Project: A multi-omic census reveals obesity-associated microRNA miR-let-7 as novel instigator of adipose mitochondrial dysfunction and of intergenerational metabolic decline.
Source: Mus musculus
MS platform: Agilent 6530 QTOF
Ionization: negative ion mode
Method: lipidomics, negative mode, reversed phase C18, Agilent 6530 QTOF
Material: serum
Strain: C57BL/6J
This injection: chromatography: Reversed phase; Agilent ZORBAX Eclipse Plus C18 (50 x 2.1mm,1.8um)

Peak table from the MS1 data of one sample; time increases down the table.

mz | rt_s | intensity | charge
159.076 | 749 | 2.5e3 | -
179.056 | 749 | 1.3e3 | -
611.007 | 750 | 1.9e3 | -
449.008 | 750 | 1.6e3 | -
581.038 | 751 | 2.4e3 | -
374.996 | 751 | 1.7e3 | -
347.149 | 751 | 1.1e3 | -
547.016 | 751 | 1.3e3 | -
403.122 | 751 | 1.1e3 | -
383.012 | 751 | 1.1e3 | -
155.028 | 752 | 1.8e3 | -
271.087 | 752 | 1.5e3 | -
200.973 | 752 | 1.1e3 | -
179.060 | 753 | 1.4e3 | -
198.045 | 753 | 1.1e3 | -
195.084 | 753 | 1.5e3 | -
270.092 | 753 | 1.3e3 | -
531.010 | 754 | 1.5e3 | -
337.231 | 754 | 1.1e3 | -
695.006 | 754 | 1.7e3 | -
711.019 | 754 | 1.3e3 | -
921.022 | 754 | 1.1e3 | -
171.097 | 754 | 1.1e3 | -
340.122 | 754 | 1.1e3 | -
171.135 | 754 | 1.1e3 | -
404.994 | 754 | 1.1e3 | -
382.133 | 755 | 1.3e3 | -
594.978 | 755 | 1.1e3 | -
363.247 | 755 | 1.0e3 | -
155.000 | 755 | 2.7e3 | -
284.267 | 755 | 1.1e3 | -
102.937 | 755 | 1.1e3 | -
693.010 | 756 | 1.5e3 | -
274.962 | 756 | 1.2e3 | -
469.200 | 756 | 2.4e3 | -
225.025 | 756 | 1.8e3 | -
422.994 | 756 | 1.2e3 | -
102.933 | 756 | 1.1e3 | -
325.183 | 757 | 1.3e3 | -
958.978 | 757 | 1.1e3 | -
512.351 | 757 | 1.1e3 | -
949.010 | 757 | 1.4e3 | -
464.137 | 757 | 1.4e3 | -
547.021 | 757 | 1.2e3 | -
732.995 | 758 | 1.6e3 | -
551.279 | 758 | 1.3e3 | -
629.023 | 758 | 1.3e3 | -
170.010 | 758 | 1.1e3 | -
1003.025 | 758 | 1.0e3 | -
553.033 | 758 | 2.2e3 | -
446.202 | 758 | 1.6e3 | -
423.122 | 758 | 1.4e3 | -
241.090 | 758 | 1.1e3 | -
384.173 | 758 | 1.1e3 | -
482.151 | 758 | 1.1e3 | -
101.018 | 759 | 1.9e3 | -
146.969 | 759 | 1.8e3 | -
217.122 | 759 | 1.8e3 | -
551.218 | 759 | 1.8e3 | -
198.038 | 759 | 1.2e3 | -
159.076 | 759 | 2.6e3 | -
650.992 | 759 | 1.3e3 | -
219.006 | 759 | 1.3e3 | -
396.987 | 759 | 1.1e3 | -
311.167 | 760 | 1.7e3 | -
233.028 | 760 | 1.1e3 | -
367.026 | 760 | 1.1e3 | -
554.011 | 760 | 1.9e3 | -
457.000 | 760 | 1.9e3 | -
171.098 | 760 | 1.2e3 | -
584.949 | 760 | 1.1e3 | -
449.011 | 761 | 1.5e3 | -
270.091 | 761 | 1.3e3 | -
581.034 | 761 | 2.2e3 | -
202.030 | 761 | 1.3e3 | -
100.998 | 762 | 2.2e3 | -
203.030 | 762 | 2.0e3 | -
220.998 | 762 | 1.5e3 | -
297.083 | 762 | 1.1e3 | -
704.009 | 762 | 1.1e3 | -
895.010 | 763 | 1.4e3 | -
227.199 | 763 | 1.1e3 | -
138.021 | 763 | 1.1e3 | -
421.157 | 763 | 1.2e3 | -
620.027 | 763 | 1.1e3 | -
219.003 | 763 | 1.1e3 | -
286.184 | 763 | 1.0e3 | -
303.003 | 764 | 1.3e3 | -
464.138 | 764 | 1.2e3 | -
203.098 | 764 | 1.2e3 | -
327.111 | 764 | 1.1e3 | -
538.031 | 764 | 1.0e3 | -
745.029 | 764 | 1.6e3 | -
423.125 | 764 | 1.3e3 | -
322.988 | 764 | 1.2e3 | -
274.962 | 764 | 1.1e3 | -
447.021 | 765 | 2.9e3 | -
605.002 | 765 | 2.0e3 | -
684.984 | 765 | 1.9e3 | -
529.009 | 765 | 1.9e3 | -
